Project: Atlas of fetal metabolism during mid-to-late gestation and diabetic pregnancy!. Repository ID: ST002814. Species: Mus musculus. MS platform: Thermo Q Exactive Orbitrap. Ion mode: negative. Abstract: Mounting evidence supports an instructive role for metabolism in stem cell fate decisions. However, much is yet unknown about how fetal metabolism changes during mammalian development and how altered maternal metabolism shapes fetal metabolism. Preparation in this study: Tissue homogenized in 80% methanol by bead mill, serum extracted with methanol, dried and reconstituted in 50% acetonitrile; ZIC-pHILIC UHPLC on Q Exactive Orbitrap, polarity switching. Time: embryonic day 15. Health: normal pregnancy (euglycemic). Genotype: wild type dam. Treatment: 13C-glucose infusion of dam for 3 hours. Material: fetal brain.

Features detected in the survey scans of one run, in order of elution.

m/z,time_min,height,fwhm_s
433.1913,5.52,3.0e4,31
116.0736,5.52,2.7e4,22
116.0366,5.52,2.4e4,19
465.0860,5.52,2.2e4,19
129.0135,5.52,2.1e4,25
349.0504,5.52,1.8e4,22
230.9847,5.52,1.7e4,47
392.1652,5.52,1.5e4,28
185.0415,5.52,1.4e4,22
372.9685,5.57,2.2e5,50
376.1162,5.57,1.7e5,31
182.9351,5.57,1.1e5,155
435.0866,5.57,9.7e4,22
199.0648,5.57,5.5e4,12
433.1202,5.57,5.3e4,25
371.9723,5.57,4.8e4,50
131.0217,5.57,4.5e4,50
184.9322,5.57,3.7e4,198
279.0970,5.57,2.6e4,25
94.9689,5.57,2.4e4,167
152.0335,5.57,2.0e4,116
343.0511,5.57,1.9e4,22
432.1044,5.57,1.7e4,22
223.0264,5.57,1.7e4,31
158.0804,5.57,1.6e4,78
143.0107,5.57,1.3e4,44
151.0242,5.62,2.1e5,31
182.9869,5.62,8.5e4,47
191.0460,5.62,7.9e4,34
171.0758,5.62,5.8e4,41
116.0830,5.62,5.0e4,25
265.0427,5.62,4.7e4,25
364.9827,5.62,4.4e4,47
129.0326,5.62,4.4e4,25
148.0611,5.62,4.0e4,22
213.0000,5.62,3.1e4,37
317.0972,5.62,2.7e4,22
188.9376,5.62,2.4e4,12
412.1070,5.62,2.3e4,53
158.1250,5.62,2.1e4,164
454.1473,5.62,2.0e4,22
191.0550,5.62,1.9e4,19
220.9348,5.62,1.7e4,18
327.0428,5.62,1.6e4,12
338.0711,5.62,1.5e4,19
150.0402,5.67,5.2e4,22
302.1340,5.67,4.6e4,31
153.0286,5.67,4.5e4,25
184.9510,5.67,2.9e4,119
455.0943,5.67,2.8e4,18
207.0493,5.67,2.4e4,19
295.9937,5.67,2.3e4,34
210.0788,5.67,2.2e4,272
166.0452,5.67,1.9e4,16
336.1182,5.67,1.8e4,22
166.9556,5.67,1.8e4,31
433.0713,5.67,1.6e4,19
417.0767,5.67,1.5e4,13
94.9757,5.67,1.4e4,25
784.1458,5.72,1.1e5,22
233.0763,5.72,1.0e5,28
250.0351,5.72,7.5e4,44
391.5690,5.72,5.9e4,22
184.9661,5.72,5.8e4,53
122.9657,5.72,5.2e4,34
143.0444,5.72,5.0e4,28
192.0862,5.72,2.6e4,25
298.9117,5.72,2.4e4,18
290.0276,5.72,2.3e4,19
215.0457,5.72,2.1e4,19
210.9845,5.72,2.1e4,22
108.0276,5.72,2.0e4,12
140.9763,5.72,1.8e4,22
216.0132,5.72,1.7e4,43
172.9561,5.78,2.4e5,47
105.0176,5.78,1.8e5,25
149.0436,5.78,1.6e5,28
165.0750,5.78,8.8e4,25
365.0339,5.78,8.5e4,71
114.0485,5.78,3.1e4,19
360.1031,5.78,2.5e4,28
296.0719,5.78,2.2e4,12
134.9712,5.78,2.1e4,22
137.0257,5.78,1.9e4,119
342.1319,5.78,1.6e4,25
138.9856,5.78,1.4e4,31
237.1327,5.78,1.3e4,34
140.9844,5.83,9.5e4,44
225.0536,5.83,5.8e4,71
196.0269,5.83,4.9e4,28
206.0649,5.83,3.9e4,25
177.0389,5.83,3.3e4,28
240.0530,5.83,3.1e4,28
166.0755,5.83,3.0e4,81
347.0237,5.83,2.9e4,43
254.0689,5.83,2.7e4,25
94.9890,5.83,2.6e4,227
173.9558,5.83,2.6e4,40
342.0409,5.83,2.5e4,18
288.0197,5.83,2.1e4,16
179.0333,5.83,2.0e4,22
201.0862,5.83,1.9e4,47
297.0445,5.83,1.8e4,12
127.9972,5.83,1.7e4,22
269.2109,5.83,1.5e4,25
254.0324,5.88,2.4e5,22
131.0444,5.88,1.8e5,22
88.0387,5.88,1.8e5,22
212.0216,5.88,1.3e5,22
293.9955,5.88,1.3e5,53
187.1070,5.88,1.3e5,22
222.0424,5.88,6.9e4,22
114.0510,5.88,6.7e4,18
145.0600,5.88,5.9e4,22
305.0608,5.88,5.1e4,22
390.9789,5.88,3.8e4,53
154.9454,5.88,3.8e4,40
218.0290,5.88,3.7e4,34
292.0457,5.88,3.6e4,25
139.0052,5.88,3.5e4,37
305.0097,5.88,3.5e4,16
189.0748,5.88,3.4e4,50
205.0811,5.88,3.3e4,25
276.9301,5.88,3.1e4,47
215.0909,5.88,2.9e4,40
201.0751,5.88,2.8e4,62
215.0545,5.88,2.7e4,62
358.1059,5.88,1.8e4,22
174.0755,5.88,1.7e4,46
310.1280,5.88,1.6e4,40
170.9951,5.93,2.1e5,44
166.0161,5.93,1.0e5,22
236.0033,5.93,9.0e4,37
117.0643,5.93,8.0e4,25
413.1339,5.93,7.5e4,22
182.8960,5.93,6.1e4,43
429.1488,5.93,5.2e4,40
473.1182,5.93,5.0e4,15
317.1099,5.93,3.9e4,19
115.0512,5.93,3.7e4,34
312.1184,5.93,3.7e4,12
336.8966,5.93,3.7e4,28
481.1501,5.93,3.6e4,19
253.0298,5.93,3.0e4,28
232.9229,5.93,2.7e4,34
339.0918,5.93,2.7e4,12
343.0612,5.93,2.6e4,25
128.0084,5.93,2.4e4,12
402.0909,5.93,2.4e4,12
288.0710,5.93,2.3e4,12
400.0894,5.93,2.3e4,19
406.8999,5.93,2.3e4,28
414.0688,5.93,2.1e4,12
313.0022,5.93,2.1e4,25
232.0634,5.93,1.9e4,19
199.0959,5.93,1.9e4,37
234.0603,5.93,1.8e4,19
174.9529,5.93,1.8e4,37
377.1541,5.93,1.8e4,25
258.0135,5.93,1.4e4,15
354.0298,5.98,2.2e5,18
372.0914,5.98,1.9e5,22
334.9895,5.98,1.7e5,19
114.0413,5.98,1.3e5,28
348.0849,5.98,1.3e5,22
252.1074,5.98,1.2e5,25
354.0810,5.98,1.2e5,22
114.0585,5.98,7.7e4,25
242.0394,5.98,7.7e4,22
277.0847,5.98,7.5e4,22
594.2066,5.98,7.4e4,15
405.1020,5.98,7.0e4,18
194.9041,5.98,6.8e4,22
399.0940,5.98,6.3e4,18
114.0576,5.98,6.1e4,22
361.1385,5.98,6.1e4,13
114.0874,5.98,5.7e4,19
229.0465,5.98,5.4e4,22
333.9934,5.98,4.2e4,19
218.0208,5.98,3.8e4,25
163.0382,5.98,3.8e4,22
184.9861,5.98,3.4e4,88
114.0179,5.98,3.3e4,59
371.1076,5.98,3.0e4,22
306.0819,5.98,2.9e4,25
235.9520,5.98,2.5e4,25
191.0895,5.98,2.3e4,31
392.0569,5.98,2.2e4,13
172.0448,5.98,2.0e4,22
241.0925,5.98,2.0e4,13
184.8926,5.98,2.0e4,31
166.0314,5.98,2.0e4,47
152.5328,5.98,2.0e4,53
244.1174,5.98,1.9e4,50
113.0590,5.98,1.9e4,103
295.0824,6.04,2.0e5,28
239.0020,6.04,1.5e5,19
132.0284,6.04,1.4e5,34
308.9934,6.04,9.1e4,44
316.9788,6.04,8.5e4,19
167.0114,6.04,5.3e4,22
294.0862,6.04,4.7e4,28
369.0965,6.04,3.9e4,19
282.0828,6.04,3.9e4,22
238.0057,6.04,3.9e4,16
114.0626,6.04,3.1e4,19
118.0676,6.04,3.0e4,25
223.0709,6.04,2.9e4,25
333.0105,6.04,2.8e4,12
114.0378,6.04,2.8e4,25
162.0389,6.04,2.7e4,31
232.0923,6.04,2.3e4,25
335.0407,6.04,2.2e4,12
378.1017,6.04,2.0e4,19
181.0617,6.04,2.0e4,13
137.9848,6.04,1.7e4,37
243.0857,6.04,1.7e4,53
211.0377,6.09,1.4e5,25
135.0100,6.09,1.0e5,19
273.0270,6.09,6.6e4,19
159.0756,6.09,6.6e4,25
252.0644,6.09,6.2e4,28
331.0683,6.09,4.5e4,22
330.0649,6.09,3.8e4,19
544.2241,6.09,3.7e4,12
180.0375,6.09,3.4e4,25
338.0017,6.09,3.3e4,15
114.0442,6.09,3.0e4,28
160.0596,6.09,2.9e4,34
182.9448,6.09,2.7e4,66
141.0650,6.09,2.5e4,22
114.0710,6.09,2.4e4,25
324.0555,6.09,1.7e4,12
175.0595,6.09,1.6e4,68
236.0759,6.14,8.1e4,22
363.1518,6.14,8.1e4,15
220.0809,6.14,7.3e4,62
356.0635,6.14,5.6e4,19
182.9953,6.14,5.0e4,43
339.1900,6.14,4.4e4,19
175.0708,6.14,4.4e4,53
159.0392,6.14,3.9e4,19
216.0858,6.14,3.5e4,59
338.0530,6.14,3.0e4,12
132.0648,6.14,2.6e4,28
304.0786,6.14,2.5e4,12
156.0761,6.14,2.1e4,19
431.1671,6.14,1.7e4,15
112.0103,6.14,1.3e4,37
362.1006,6.19,1.7e5,22
245.1127,6.19,1.2e5,25
290.0597,6.19,4.4e4,25
238.0488,6.19,4.2e4,28
502.2740,6.19,4.1e4,12
361.1233,6.19,3.9e4,37
134.9876,6.19,3.9e4,22
347.0560,6.19,3.7e4,12
291.0638,6.19,3.6e4,19
182.8985,6.19,3.5e4,28
182.9756,6.19,1.9e4,53
86.0230,6.19,1.8e4,122
411.1386,6.19,1.7e4,22
74.9921,6.19,1.5e4,28
94.9757,6.19,1.4e4,16
160.9475,6.19,1.3e4,22
103.0019,6.24,2.2e5,25
365.1178,6.24,1.4e5,19
141.0150,6.24,1.2e5,22
135.0463,6.24,9.5e4,25
347.1075,6.24,9.5e4,19
182.9370,6.24,9.0e4,59
96.9757,6.24,8.3e4,323
327.1574,6.24,7.8e4,22
355.0498,6.24,7.1e4,25
134.9859,6.24,6.7e4,44
135.0323,6.24,4.9e4,34
120.0648,6.24,4.1e4,19
193.0337,6.24,3.3e4,22
206.1015,6.24,3.2e4,19
334.1962,6.24,3.1e4,16
201.1227,6.24,2.0e4,12
220.1173,6.29,2.4e5,25
309.0446,6.29,1.9e5,28
73.0278,6.29,1.5e5,25
135.0448,6.29,1.5e5,44
158.1168,6.29,1.4e5,25
262.1281,6.29,1.2e5,19
135.0226,6.29,1.1e5,28
99.0434,6.29,1.1e5,25
203.1020,6.29,8.5e4,25
182.9545,6.29,8.4e4,150
325.0391,6.29,7.7e4,34
160.0960,6.29,7.7e4,25
185.0049,6.29,7.3e4,22
225.0363,6.29,4.5e4,19
184.9671,6.29,4.2e4,19
178.1068,6.29,4.2e4,19
195.0732,6.29,3.8e4,19
204.0861,6.29,3.8e4,22
135.0349,6.29,3.5e4,35
356.1176,6.29,3.2e4,22
381.2217,6.29,3.0e4,13
224.9975,6.29,2.8e4,19
544.3050,6.29,2.6e4,13
332.1232,6.29,2.3e4,19
161.0550,6.29,2.3e4,16
191.0543,6.29,2.1e4,25
135.0364,6.29,2.1e4,25
297.1051,6.29,2.1e4,13
341.0353,6.29,2.0e4,19
345.0653,6.29,1.9e4,13
352.1227,6.29,1.7e4,19
97.0253,6.29,1.7e4,16
290.0667,6.29,1.6e4,16
278.2472,6.29,1.5e4,22
137.0322,6.34,1.4e5,31
326.0708,6.34,9.1e4,28
345.1017,6.34,8.4e4,16
197.0204,6.34,8.2e4,22
437.0674,6.34,5.3e4,22
173.0804,6.34,4.5e4,28
296.1333,6.34,4.0e4,19
406.1455,6.34,2.9e4,13
157.0099,6.34,2.9e4,13
293.0476,6.34,2.8e4,13
353.0875,6.34,2.8e4,16
182.9788,6.34,2.6e4,35
403.0262,6.34,2.0e4,16
185.0258,6.34,1.9e4,22
230.9845,6.34,1.5e4,16
174.0389,6.40,2.0e5,41
335.0483,6.40,1.5e5,19
278.0548,6.40,8.6e4,16
323.0770,6.40,5.9e4,16
315.0912,6.40,5.0e4,19
413.0690,6.40,3.8e4,13
267.0236,6.40,3.6e4,13
455.0777,6.40,2.9e4,19
168.0164,6.40,2.7e4,25
178.0702,6.40,2.4e4,16
214.0097,6.40,1.5e4,13
142.9153,6.45,9.9e4,19
140.9174,6.45,9.5e4,19
377.0563,6.45,5.7e4,25
227.1019,6.45,4.5e4,88
158.9812,6.45,3.9e4,13
331.0513,6.45,2.4e4,13
184.9525,6.45,2.4e4,78
178.8133,6.45,2.0e4,16
346.1156,6.45,1.9e4,16
456.1281,6.45,1.7e4,19
80.9151,6.50,1.8e5,32
359.0460,6.50,1.7e5,25
78.9172,6.50,1.6e5,29
146.0804,6.50,1.4e5,19
198.0698,6.50,1.2e5,16
307.0653,6.50,1.1e5,28
254.9317,6.50,9.0e4,28
252.9338,6.50,8.4e4,28
269.9604,6.50,7.9e4,25
192.9866,6.50,6.0e4,16
333.0670,6.50,4.9e4,16
298.0219,6.50,4.5e4,29
248.9436,6.50,4.4e4,16
303.0001,6.50,4.3e4,16
258.9807,6.50,4.2e4,19
246.9457,6.50,3.9e4,16
260.9786,6.50,3.7e4,16
211.0818,6.50,3.2e4,25
252.0531,6.50,2.8e4,16
216.9524,6.50,2.7e4,13
419.0884,6.50,2.6e4,16
172.0960,6.50,1.7e4,53
253.0914,6.50,1.5e4,19
435.0517,6.50,1.4e4,16
160.8401,6.56,2.3e5,16
215.0310,6.56,1.9e5,29
201.8003,6.56,1.4e5,16
205.0359,6.56,1.4e5,22
411.0801,6.56,1.2e5,19
255.8206,6.56,1.1e5,13
257.8176,6.56,1.1e5,13
271.9583,6.56,7.7e4,32
164.8343,6.56,7.4e4,13
357.0653,6.56,6.6e4,41
193.8136,6.56,6.4e4,16
159.5406,6.56,6.3e4,22
196.0631,6.56,5.9e4,25
96.9576,6.56,5.4e4,25
177.8430,6.56,5.4e4,13
272.0528,6.56,5.3e4,26
179.8402,6.56,5.2e4,13
342.0723,6.56,5.1e4,16
282.1179,6.56,4.8e4,25
254.0318,6.56,4.2e4,13
259.8147,6.56,4.0e4,13
96.9713,6.56,3.7e4,13
224.0111,6.56,3.6e4,22
218.0414,6.56,3.5e4,13
96.9648,6.56,3.2e4,16
